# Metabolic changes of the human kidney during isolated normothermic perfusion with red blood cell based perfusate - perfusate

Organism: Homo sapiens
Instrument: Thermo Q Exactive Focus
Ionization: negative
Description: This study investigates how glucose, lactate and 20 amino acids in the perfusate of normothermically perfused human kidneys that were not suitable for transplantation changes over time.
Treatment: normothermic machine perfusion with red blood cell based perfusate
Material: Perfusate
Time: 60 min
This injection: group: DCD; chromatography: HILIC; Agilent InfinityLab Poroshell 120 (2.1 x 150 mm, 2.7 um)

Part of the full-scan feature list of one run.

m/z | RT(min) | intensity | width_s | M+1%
226.072 | 11.30 | 3.6e4 | 12 | -
416.096 | 11.31 | 2.9e5 | 12 | 39
140.986 | 11.32 | 4.5e4 | 13 | -
833.194 | 11.32 | 5.0e4 | 10 | -
229.012 | 11.32 | 3.6e4 | 9 | -
463.978 | 11.33 | 1.7e5 | 11 | -
580.162 | 11.33 | 3.9e4 | 7 | -
140.917 | 11.34 | 8.2e4 | 14 | -
418.031 | 11.35 | 1.3e5 | 10 | 15
125.900 | 11.35 | 3.6e4 | 4 | -
310.054 | 11.35 | 3.1e4 | 10 | -
122.907 | 11.35 | 5.0e4 | 15 | -
144.066 | 11.36 | 3.1e4 | 15 | -
862.270 | 11.37 | 4.9e4 | 8 | 47
154.062 | 11.37 | 2.7e5 | 29 | -
156.005 | 11.37 | 1.1e5 | 196 | -
95.980 | 11.37 | 8.7e4 | 39 | -
615.174 | 11.37 | 4.2e4 | 24 | -
461.980 | 11.38 | 1.8e5 | 10 | 15
168.050 | 11.38 | 9.3e4 | 76 | -
645.186 | 11.38 | 7.1e4 | 13 | -
166.014 | 11.38 | 4.0e4 | 25 | -
96.976 | 11.38 | 1.0e5 | 25 | -
96.986 | 11.38 | 3.6e4 | 4 | -
792.240 | 11.38 | 3.4e4 | 9 | -
156.001 | 11.39 | 2.5e5 | 201 | -
171.006 | 11.39 | 1.7e5 | 13 | -
861.267 | 11.39 | 1.4e5 | 8 | -
1007.320 | 11.39 | 4.6e4 | 5 | 45
163.025 | 11.40 | 2.3e5 | 31 | -
316.116 | 11.40 | 8.1e4 | 9 | -
566.157 | 11.40 | 7.4e4 | 6 | 20
221.066 | 11.40 | 5.5e4 | 21 | -
539.138 | 11.40 | 4.6e4 | 7 | -
76.970 | 11.40 | 4.6e4 | 33 | -
646.184 | 11.40 | 3.9e4 | 12 | -
790.243 | 11.40 | 1.3e5 | 9 | 34
549.167 | 11.40 | 7.4e4 | 8 | 24
126.056 | 11.40 | 5.4e4 | 13 | -
585.164 | 11.40 | 4.5e4 | 11 | -
525.144 | 11.40 | 4.4e4 | 9 | -
142.979 | 11.41 | 5.1e4 | 13 | -
190.035 | 11.41 | 4.7e4 | 12 | -
122.033 | 11.41 | 4.0e4 | 7 | -
120.035 | 11.42 | 1.1e5 | 205 | -
147.946 | 11.42 | 3.3e4 | 37 | -
98.972 | 11.43 | 1.8e5 | 21 | -
555.154 | 11.43 | 6.9e4 | 22 | -
125.900 | 11.43 | 3.4e4 | 6 | -
303.083 | 11.43 | 3.3e4 | 11 | -
331.114 | 11.43 | 3.0e4 | 10 | -
245.015 | 11.44 | 4.4e4 | 29 | -
110.985 | 11.45 | 7.6e4 | 17 | -
210.992 | 11.46 | 5.2e4 | 19 | -
184.994 | 11.46 | 4.4e4 | 19 | -
214.048 | 11.46 | 6.6e4 | 12 | -
225.008 | 11.46 | 4.1e4 | 11 | -
304.067 | 11.47 | 3.4e4 | 19 | -
96.986 | 11.47 | 3.9e4 | 2 | -
403.076 | 11.47 | 3.6e4 | 10 | -
119.001 | 11.48 | 4.9e4 | 11 | -
373.065 | 11.49 | 1.0e5 | 10 | -
371.083 | 11.49 | 5.7e4 | 18 | -
427.007 | 11.49 | 5.3e4 | 10 | -
390.064 | 11.49 | 5.1e4 | 8 | -
576.189 | 11.49 | 4.5e4 | 8 | -
196.976 | 11.50 | 2.6e5 | 11 | -
158.993 | 11.50 | 1.5e5 | 13 | -
232.998 | 11.51 | 4.0e4 | 11 | -
431.016 | 11.51 | 4.0e4 | 8 | -
386.049 | 11.51 | 1.4e5 | 10 | -
723.198 | 11.51 | 7.4e4 | 9 | -
287.081 | 11.52 | 2.9e5 | 59 | -
290.088 | 11.52 | 2.1e5 | 10 | -
271.093 | 11.52 | 1.6e5 | 9 | 14
311.086 | 11.52 | 6.7e4 | 9 | -
388.084 | 11.52 | 4.9e4 | 7 | -
210.910 | 11.52 | 4.2e4 | 11 | -
99.006 | 11.52 | 3.0e5 | 105 | -
173.072 | 11.52 | 4.5e4 | 39 | -
228.876 | 11.53 | 5.5e4 | 23 | -
195.906 | 11.54 | 8.6e4 | 7 | -
274.824 | 11.54 | 8.0e4 | 22 | -
272.826 | 11.54 | 6.9e4 | 22 | -
175.946 | 11.55 | 3.9e4 | 9 | -
204.015 | 11.55 | 3.1e4 | 5 | -
100.985 | 11.55 | 6.0e4 | 22 | -
140.986 | 11.55 | 4.7e4 | 6 | -
96.995 | 11.55 | 3.6e4 | 11 | -
274.872 | 11.56 | 2.3e5 | 5 | -
216.928 | 11.56 | 9.4e4 | 7 | -
294.831 | 11.56 | 6.3e4 | 6 | 28
272.876 | 11.56 | 4.3e4 | 6 | -
125.900 | 11.56 | 4.0e4 | 9 | -
306.083 | 11.56 | 3.9e4 | 9 | -
189.004 | 11.56 | 3.5e4 | 19 | -
463.066 | 11.56 | 3.4e4 | 6 | -
192.911 | 11.56 | 3.2e4 | 5 | -
233.030 | 11.56 | 3.2e4 | 10 | -
254.913 | 11.57 | 2.2e5 | 5 | -
197.895 | 11.57 | 2.0e5 | 6 | -
167.057 | 11.57 | 1.2e5 | 72 | -
217.854 | 11.57 | 7.8e4 | 8 | -
162.041 | 11.57 | 6.9e4 | 15 | -
198.893 | 11.57 | 5.2e4 | 5 | -
314.880 | 11.57 | 4.0e4 | 4 | -
159.965 | 11.57 | 3.9e4 | 7 | -
214.859 | 11.57 | 3.6e4 | 8 | -
275.872 | 11.57 | 3.1e4 | 5 | -
178.951 | 11.57 | 9.9e4 | 5 | -
246.950 | 11.57 | 7.8e4 | 9 | -
209.030 | 11.57 | 6.9e4 | 19 | -
258.877 | 11.57 | 4.7e4 | 4 | -
189.088 | 11.57 | 4.7e4 | 9 | -
334.879 | 11.57 | 3.1e4 | 4 | -
178.972 | 11.58 | 3.1e5 | 10 | -
292.923 | 11.58 | 1.1e5 | 5 | -
315.041 | 11.58 | 8.9e4 | 29 | -
167.983 | 11.58 | 7.5e4 | 33 | -
142.996 | 11.58 | 7.3e4 | 39 | -
389.050 | 11.58 | 7.2e4 | 3 | -
178.884 | 11.58 | 4.9e4 | 6 | -
270.877 | 11.58 | 4.0e4 | 7 | -
384.055 | 11.58 | 3.8e4 | 8 | -
288.949 | 11.58 | 3.5e4 | 3 | -
181.900 | 11.58 | 6.1e4 | 6 | -
238.918 | 11.58 | 5.2e4 | 4 | -
203.916 | 11.59 | 4.7e4 | 5 | -
234.933 | 11.60 | 1.5e5 | 4 | -
314.889 | 11.60 | 1.5e5 | 3 | -
386.039 | 11.60 | 9.8e4 | 5 | -
314.899 | 11.60 | 1.1e5 | 5 | -
228.004 | 11.60 | 3.8e4 | 38 | -
111.947 | 11.60 | 3.2e4 | 25 | -
370.910 | 11.61 | 1.8e5 | 5 | -
259.022 | 11.61 | 7.5e4 | 12 | -
541.053 | 11.61 | 5.9e4 | 3 | -
158.962 | 11.61 | 4.0e4 | 5 | -
202.948 | 11.62 | 6.6e4 | 3 | -
256.871 | 11.62 | 4.3e4 | 3 | -
294.915 | 11.64 | 1.8e5 | 5 | -
157.087 | 11.64 | 6.5e4 | 28 | -
350.049 | 11.64 | 4.1e4 | 6 | -
125.900 | 11.65 | 5.2e4 | 7 | -
484.025 | 11.65 | 4.1e4 | 3 | -
360.958 | 11.66 | 5.2e4 | 3 | -
270.908 | 11.66 | 1.7e5 | 9 | -
119.069 | 11.66 | 6.4e4 | 3 | -
79.966 | 11.66 | 3.7e4 | 3 | -
212.912 | 11.67 | 1.4e5 | 4 | -
274.937 | 11.67 | 1.3e5 | 4 | -
504.993 | 11.67 | 1.0e5 | 4 | -
111.000 | 11.67 | 7.1e4 | 145 | -
158.939 | 11.67 | 2.8e5 | 20 | -
314.889 | 11.68 | 1.4e5 | 5 | -
294.890 | 11.68 | 8.5e4 | 4 | -
450.900 | 11.68 | 7.0e4 | 3 | -
133.014 | 11.68 | 2.7e5 | 21 | -
163.024 | 11.69 | 1.4e5 | 1 | -
538.857 | 11.69 | 1.3e5 | 2 | -
624.859 | 11.69 | 3.0e5 | 8 | -
759.934 | 11.69 | 2.9e5 | 13 | -
679.124 | 11.69 | 2.4e5 | 5 | -
234.975 | 11.69 | 1.9e5 | 5 | -
439.086 | 11.69 | 1.4e5 | 4 | -
450.845 | 11.69 | 1.3e5 | 3 | -
76.979 | 11.70 | 2.6e5 | 6 | -
121.039 | 11.70 | 2.2e5 | 174 | -
353.927 | 11.70 | 2.1e5 | 13 | -
260.077 | 11.70 | 1.5e5 | 3 | -
118.998 | 11.70 | 1.1e5 | 6 | -
115.004 | 11.70 | 9.0e4 | 11 | -
99.006 | 11.70 | 7.6e4 | 4 | -
199.957 | 11.70 | 2.0e5 | 2 | -
201.026 | 11.70 | 1.8e5 | 6 | -
584.976 | 11.70 | 1.3e5 | 4 | -
446.027 | 11.70 | 9.3e4 | 4 | -
467.047 | 11.71 | 2.1e5 | 12 | -
813.964 | 11.71 | 1.8e5 | 6 | -
907.851 | 11.71 | 1.6e5 | 5 | -
403.832 | 11.71 | 1.2e5 | 1 | -
76.978 | 11.71 | 9.6e4 | 3 | -
388.867 | 11.72 | 2.1e5 | 10 | -
751.834 | 11.72 | 2.0e5 | 5 | -
640.002 | 11.72 | 1.9e5 | 5 | -
535.072 | 11.72 | 1.2e5 | 5 | -
801.815 | 11.72 | 2.6e5 | 5 | -
466.863 | 11.72 | 2.6e5 | 10 | -
149.009 | 11.72 | 2.3e5 | 12 | -
366.982 | 11.72 | 1.9e5 | 8 | -
351.101 | 11.73 | 3.1e5 | 4 | -
731.892 | 11.73 | 1.9e5 | 5 | -
202.987 | 11.73 | 1.7e5 | 3 | -
554.844 | 11.73 | 2.4e5 | 6 | -
642.825 | 11.73 | 2.1e5 | 2 | -
537.873 | 11.73 | 1.5e5 | 3 | -
731.305 | 11.74 | 1.0e5 | 2 | -
975.296 | 11.74 | 2.7e5 | 8 | -
663.852 | 11.74 | 2.1e5 | 8 | -
570.800 | 11.74 | 1.7e5 | 5 | -
79.966 | 11.74 | 9.0e4 | 4 | -
879.307 | 11.75 | 3.1e5 | 7 | -
713.836 | 11.75 | 2.5e5 | 9 | -
568.840 | 11.75 | 2.4e5 | 13 | -
819.285 | 11.75 | 1.8e5 | 6 | -
360.949 | 11.75 | 1.6e5 | 9 | -
791.327 | 11.76 | 3.1e5 | 9 | -
714.818 | 11.76 | 1.6e5 | 3 | -
332.083 | 11.76 | 1.3e5 | 4 | -
205.035 | 11.76 | 2.3e5 | 15 | -
76.979 | 11.77 | 2.6e5 | 3 | -
133.050 | 11.77 | 1.4e5 | 4 | -
555.343 | 11.77 | 2.3e5 | 6 | -
908.350 | 11.77 | 1.5e5 | 7 | -
791.828 | 11.78 | 2.9e5 | 9 | -
819.871 | 11.78 | 1.9e5 | 14 | -
534.870 | 11.78 | 1.5e5 | 14 | -
70.419 | 11.78 | 1.2e5 | 13 | -
88.040 | 11.78 | 8.5e4 | 5 | -
995.328 | 11.78 | 2.9e5 | 9 | -
889.794 | 11.78 | 1.5e5 | 10 | -
935.892 | 11.78 | 1.3e5 | 11 | -
974.274 | 11.79 | 1.6e5 | 13 | -
199.957 | 11.79 | 2.2e5 | 5 | -
177.964 | 11.80 | 2.1e5 | 14 | -
714.818 | 11.80 | 2.0e5 | 3 | -
176.654 | 11.80 | 1.6e5 | 3 | -
159.102 | 11.81 | 2.3e5 | 80 | -
636.823 | 11.81 | 1.4e5 | 4 | -
584.798 | 11.81 | 1.6e5 | 12 | -
93.982 | 11.81 | 1.4e5 | 13 | -
548.845 | 11.82 | 2.3e5 | 7 | -
640.002 | 11.82 | 1.6e5 | 9 | -
294.890 | 11.82 | 1.1e5 | 3 | -
625.855 | 11.82 | 2.1e5 | 10 | -
907.851 | 11.83 | 2.2e5 | 6 | -
357.910 | 11.83 | 1.6e5 | 8 | -
76.978 | 11.84 | 1.8e5 | 3 | -
111.009 | 11.84 | 1.7e5 | 16 | -
403.832 | 11.84 | 2.4e5 | 11 | -
626.837 | 11.84 | 2.0e5 | 14 | -
103.040 | 11.84 | 1.4e5 | 22 | -
394.872 | 11.84 | 1.4e5 | 5 | -
839.814 | 11.84 | 1.0e5 | 1 | -
563.181 | 11.85 | 1.2e5 | 6 | -
394.836 | 11.85 | 2.4e5 | 13 | -
186.929 | 11.85 | 2.0e5 | 10 | -
570.800 | 11.85 | 1.8e5 | 7 | -
109.041 | 11.85 | 9.9e4 | 4 | -
813.964 | 11.85 | 9.7e4 | 5 | -
180.900 | 11.86 | 2.1e5 | 4 | -
199.957 | 11.86 | 1.8e5 | 9 | -
584.976 | 11.86 | 1.5e5 | 8 | -
195.935 | 11.86 | 2.4e5 | 13 | -
162.893 | 11.86 | 1.6e5 | 11 | -
312.965 | 11.86 | 1.4e5 | 6 | -
350.049 | 11.86 | 1.1e5 | 5 | -
236.920 | 11.86 | 1.0e5 | 4 | -
88.040 | 11.86 | 9.4e4 | 10 | -
164.011 | 11.87 | 1.4e5 | 11 | -
116.071 | 11.87 | 7.5e4 | 5 | -
445.034 | 11.88 | 2.8e5 | 6 | -
496.025 | 11.88 | 1.8e5 | 4 | -
268.938 | 11.88 | 1.4e5 | 6 | -
217.003 | 11.88 | 1.3e5 | 21 | -
366.982 | 11.88 | 1.4e5 | 10 | -
446.027 | 11.88 | 1.4e5 | 3 | -
111.000 | 11.88 | 1.0e5 | 3 | -
133.077 | 11.88 | 7.1e4 | 2 | -
159.893 | 11.89 | 1.1e5 | 9 | -
360.958 | 11.89 | 6.9e4 | 3 | -
123.056 | 11.89 | 5.2e4 | 2 | -
270.908 | 11.89 | 9.4e4 | 12 | -
359.108 | 11.89 | 8.4e4 | 5 | -
130.087 | 11.90 | 1.0e5 | 4 | -
329.030 | 11.90 | 1.1e5 | 14 | -
935.894 | 11.91 | 8.0e4 | 3 | -
342.938 | 11.91 | 2.5e5 | 10 | -
272.887 | 11.91 | 2.0e5 | 23 | -
450.845 | 11.91 | 1.2e5 | 15 | -
201.413 | 11.92 | 1.9e5 | 12 | -
90.028 | 11.92 | 7.2e4 | 9 | -
351.096 | 11.93 | 2.9e5 | 7 | -
196.914 | 11.93 | 2.3e5 | 12 | -
79.966 | 11.93 | 5.1e4 | 6 | -
201.025 | 11.94 | 1.5e5 | 11 | -
123.022 | 11.94 | 1.2e5 | 25 | -
119.069 | 11.94 | 5.7e4 | 11 | -
118.999 | 11.94 | 5.7e4 | 13 | -
177.964 | 11.94 | 1.4e5 | 6 | -
348.816 | 11.94 | 8.9e4 | 6 | -
378.912 | 11.95 | 7.6e4 | 5 | -
446.027 | 11.95 | 7.1e4 | 5 | -
436.884 | 11.95 | 6.0e4 | 6 | -
86.974 | 11.95 | 5.9e4 | 2 | -
96.960 | 11.95 | 5.5e4 | 8 | -
131.071 | 11.96 | 6.7e4 | 28 | -
180.900 | 11.96 | 1.3e5 | 21 | -
193.911 | 11.97 | 1.1e5 | 15 | -
935.892 | 11.97 | 6.0e4 | 5 | -
312.901 | 11.97 | 4.5e4 | 3 | -
98.967 | 11.97 | 3.9e4 | 4 | -
165.951 | 11.98 | 1.2e5 | 18 | -
167.057 | 11.98 | 1.0e5 | 36 | -
801.816 | 11.98 | 4.7e4 | 3 | -
887.319 | 11.98 | 6.9e4 | 3 | -
394.872 | 11.98 | 6.3e4 | 6 | -
802.799 | 11.98 | 5.1e4 | 3 | -
287.082 | 11.99 | 1.9e5 | 31 | -
194.410 | 11.99 | 1.1e5 | 3 | -
171.139 | 11.99 | 8.9e4 | 4 | -
393.856 | 11.99 | 8.3e4 | 8 | -
168.050 | 11.99 | 8.0e4 | 10 | -
160.893 | 11.99 | 7.9e4 | 5 | -
165.040 | 11.99 | 7.6e4 | 3 | -
819.872 | 11.99 | 6.1e4 | 4 | -
465.041 | 11.99 | 5.7e4 | 12 | -
161.045 | 11.99 | 1.2e5 | 8 | -
149.072 | 11.99 | 7.1e4 | 12 | -
74.033 | 12.00 | 5.8e4 | 6 | -
366.044 | 12.00 | 7.2e4 | 11 | -
162.982 | 12.01 | 8.3e4 | 26 | -
152.035 | 12.01 | 8.2e4 | 10 | -
157.005 | 12.01 | 6.2e4 | 5 | -
350.749 | 12.02 | 1.0e5 | 9 | -
206.942 | 12.02 | 7.3e4 | 13 | -
484.025 | 12.02 | 5.6e4 | 5 | -
136.991 | 12.02 | 5.2e4 | 28 | -
76.979 | 12.03 | 1.1e5 | 7 | -
182.094 | 12.03 | 7.4e4 | 2 | -
113.024 | 12.03 | 3.5e4 | 8 | -
307.876 | 12.03 | 1.8e5 | 12 | -
300.928 | 12.03 | 4.5e4 | 4 | -
127.001 | 12.03 | 3.3e4 | 3 | -
306.376 | 12.04 | 1.4e5 | 13 | -
167.982 | 12.04 | 5.1e4 | 1 | -
351.101 | 12.04 | 9.3e4 | 4 | -
721.824 | 12.04 | 8.9e4 | 12 | -
378.912 | 12.04 | 5.8e4 | 4 | -
612.757 | 12.04 | 4.9e4 | 5 | -
272.063 | 12.04 | 4.5e4 | 25 | -
348.104 | 12.05 | 1.1e5 | 6 | -
360.957 | 12.05 | 8.0e4 | 4 | -
181.071 | 12.05 | 6.3e4 | 4 | -
236.971 | 12.05 | 5.6e4 | 6 | -
166.023 | 12.05 | 4.6e4 | 4 | -
374.907 | 12.05 | 4.4e4 | 4 | -
139.081 | 12.05 | 4.1e4 | 11 | -
156.894 | 12.05 | 1.4e5 | 10 | -
160.893 | 12.05 | 6.5e4 | 2 | -
125.900 | 12.05 | 5.3e4 | 8 | -
119.000 | 12.05 | 4.8e4 | 8 | -
308.876 | 12.05 | 4.1e4 | 2 | -
194.410 | 12.06 | 1.1e5 | 18 | -
809.803 | 12.06 | 8.5e4 | 6 | -
254.370 | 12.06 | 7.2e4 | 9 | -
171.139 | 12.06 | 7.6e4 | 3 | -
147.067 | 12.06 | 4.7e4 | 2 | -
395.857 | 12.06 | 4.1e4 | 6 | -
633.843 | 12.07 | 8.0e4 | 14 | -
128.951 | 12.07 | 5.4e4 | 12 | -
182.094 | 12.08 | 8.6e4 | 7 | -
897.783 | 12.08 | 6.1e4 | 7 | -
545.862 | 12.08 | 4.1e4 | 6 | -
157.087 | 12.08 | 5.9e4 | 5 | -
85.029 | 12.09 | 1.1e5 | 27 | -
117.056 | 12.09 | 4.3e4 | 4 | -
241.217 | 12.09 | 4.1e4 | 2 | -
565.843 | 12.09 | 7.7e4 | 13 | -
372.890 | 12.09 | 5.6e4 | 7 | -
327.839 | 12.09 | 5.6e4 | 2 | -
111.020 | 12.09 | 5.0e4 | 7 | -
253.217 | 12.09 | 3.4e4 | 8 | -
187.107 | 12.10 | 7.9e4 | 9 | -
174.012 | 12.10 | 5.4e4 | 6 | -
276.886 | 12.10 | 3.1e4 | 3 | -
306.875 | 12.10 | 1.9e5 | 12 | -
394.858 | 12.10 | 4.9e4 | 5 | -
93.982 | 12.10 | 4.2e4 | 13 | -
740.802 | 12.11 | 1.7e5 | 13 | -
675.960 | 12.11 | 5.8e4 | 16 | -
234.379 | 12.11 | 5.5e4 | 3 | -
280.389 | 12.11 | 4.1e4 | 3 | -
394.872 | 12.11 | 3.4e4 | 4 | -
151.040 | 12.11 | 3.3e4 | 4 | -
156.895 | 12.11 | 9.3e4 | 4 | -
199.957 | 12.11 | 7.8e4 | 5 | -
916.761 | 12.11 | 6.7e4 | 9 | -
196.895 | 12.11 | 5.8e4 | 16 | -
140.012 | 12.12 | 1.7e5 | 12 | -
414.980 | 12.12 | 1.4e5 | 11 | -
79.957 | 12.12 | 3.7e4 | 5 | -
566.840 | 12.13 | 1.4e5 | 11 | -
778.756 | 12.13 | 7.0e4 | 13 | -
828.781 | 12.13 | 6.5e4 | 5 | -
294.999 | 12.13 | 4.0e4 | 6 | -
153.992 | 12.13 | 3.8e4 | 2 | -
476.858 | 12.13 | 3.6e4 | 3 | -
195.051 | 12.14 | 5.2e4 | 2 | -
444.796 | 12.14 | 3.7e4 | 4 | -
